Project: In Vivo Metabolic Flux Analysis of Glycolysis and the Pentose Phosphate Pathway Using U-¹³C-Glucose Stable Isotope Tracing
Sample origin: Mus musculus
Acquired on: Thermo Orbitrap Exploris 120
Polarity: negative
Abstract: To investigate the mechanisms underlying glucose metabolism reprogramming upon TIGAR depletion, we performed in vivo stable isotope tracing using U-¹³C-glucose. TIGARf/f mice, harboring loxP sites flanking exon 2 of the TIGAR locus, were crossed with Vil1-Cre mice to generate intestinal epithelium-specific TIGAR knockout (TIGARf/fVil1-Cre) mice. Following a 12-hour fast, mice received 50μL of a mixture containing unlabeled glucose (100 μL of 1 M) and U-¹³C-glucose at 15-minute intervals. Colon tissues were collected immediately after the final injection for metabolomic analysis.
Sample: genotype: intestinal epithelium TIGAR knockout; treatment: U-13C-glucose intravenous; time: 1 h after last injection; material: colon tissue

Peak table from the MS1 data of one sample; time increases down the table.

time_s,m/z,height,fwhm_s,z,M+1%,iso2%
341,663.0835,3.4e5,2,-,-,-
341,540.0537,2.7e5,2,-,-,-
341,158.9391,2.5e5,2,-,-,-
341,538.0470,2.1e5,2,-,-,-
341,843.1358,1.9e6,2,1,24,8
341,501.0307,1.5e6,2,1,10,4
341,120.9809,9.3e5,2,-,-,-
341,203.0866,8.0e5,7,-,-,-
341,201.0710,4.6e5,7,-,-,-
341,211.0319,3.8e5,2,1,24,-
341,387.9717,3.5e5,3,-,-,-
341,614.0890,2.8e5,2,-,-,-
341,403.0537,2.7e5,2,-,-,-
341,271.9843,2.6e5,2,-,-,-
341,712.0660,2.3e5,2,-,-,-
341,165.0404,7.1e5,2,-,-,-
341,112.0121,2.8e5,2,-,-,-
341,200.9472,2.6e5,2,-,-,-
342,72.9931,6.7e5,4,-,-,-
342,409.0431,5.0e5,2,-,-,-
342,654.0819,3.2e5,2,1,24,-
342,865.1178,2.6e5,2,-,-,-
342,752.0595,2.4e5,2,-,-,-
342,399.0461,2.2e5,1,-,-,-
342,226.0391,4.6e5,2,-,-,-
342,298.0239,3.6e5,2,-,-,-
342,118.0137,2.6e5,1,-,-,-
342,254.0340,2.6e5,2,-,-,-
342,103.0037,2.3e5,3,-,-,-
342,541.0233,2.1e5,3,-,-,-
342,358.9477,9.5e5,2,1,24,15
342,470.0582,3.2e5,1,1,40,-
342,356.9993,2.9e5,2,1,32,-
342,364.9678,2.4e5,1,-,-,-
342,166.0179,2.3e5,2,-,-,-
342,265.0426,9.1e5,2,-,-,-
342,361.9578,3.1e5,2,-,-,-
343,262.0325,1.2e6,3,1,24,18
343,351.0476,2.3e5,1,-,-,-
343,618.0038,2.5e5,3,-,-,-
343,275.0217,2.3e5,4,-,-,-
343,117.0104,7.5e5,2,-,-,-
343,72.9931,5.5e5,1,-,-,-
343,217.9891,3.5e5,3,-,-,-
343,118.0138,2.3e5,2,-,-,-
343,281.0309,1.6e6,2,1,4,-
343,237.9887,1.3e6,3,-,-,-
343,219.9781,1.1e6,3,-,-,-
343,87.0087,6.0e5,1,-,-,-
343,845.1071,5.6e5,2,1,17,-
343,661.0459,5.2e5,2,1,10,-
343,241.9601,4.5e5,3,-,-,-
343,141.0152,3.8e5,2,-,-,-
343,520.0269,3.8e5,2,-,-,-
343,759.0228,3.5e5,3,1,12,-
343,563.0691,3.0e5,2,-,-,-
343,986.1260,2.3e5,2,1,17,-
344,802.0651,6.4e5,2,1,11,-
344,704.0882,4.3e5,2,1,13,-
344,943.0840,4.2e5,2,1,17,-
344,379.0077,3.4e5,2,-,-,-
344,422.0499,3.3e5,2,-,-,-
344,900.0417,2.4e5,2,-,-,-
344,116.0071,1.8e6,3,-,-,-
344,303.0129,1.0e6,3,1,5,-
344,318.9868,3.5e5,3,-,-,-
344,444.0319,3.0e5,2,-,-,-
344,194.0297,2.2e5,4,-,-,-
344,322.0446,1.1e6,2,1,10,-
344,112.0517,1.0e6,2,1,6,-
344,129.0194,4.1e5,4,-,-,-
345,259.9707,6.0e5,3,-,-,-
345,391.0552,5.0e5,2,1,14,-
345,400.9897,2.7e5,3,-,-,-
345,239.9371,2.6e5,3,-,-,-
345,173.0091,5.3e5,5,-,-,-
345,275.9446,2.3e5,4,-,-,-
345,129.0194,4.6e5,4,-,-,-
345,72.0172,8.5e5,2,-,-,-
345,88.0404,2.6e5,1,-,-,-
345,274.1409,2.3e5,4,-,-,-
346,116.0071,1.9e6,5,-,-,-
346,444.0913,6.2e5,2,1,18,-
346,608.0543,4.8e5,2,1,16,-
346,138.9707,4.0e5,2,-,-,-
346,891.1134,3.8e5,1,1,20,-
346,194.9465,3.1e5,3,-,-,-
346,118.0138,2.7e5,3,-,-,-
346,706.0320,2.6e5,2,-,-,-
346,624.0278,2.4e5,2,-,-,-
346,580.9864,2.2e5,2,1,21,-
346,565.0121,6.1e5,2,1,15,-
346,134.8947,3.5e5,2,-,-,-
346,753.1876,2.5e5,2,1,37,-
346,590.0729,2.2e5,3,-,-,-
346,621.0376,5.6e5,2,1,54,47
346,588.0660,4.9e5,4,-,-,-
346,261.0381,4.3e5,2,-,-,-
346,467.0351,4.1e5,2,1,12,-
346,170.9391,2.6e5,3,-,-,-
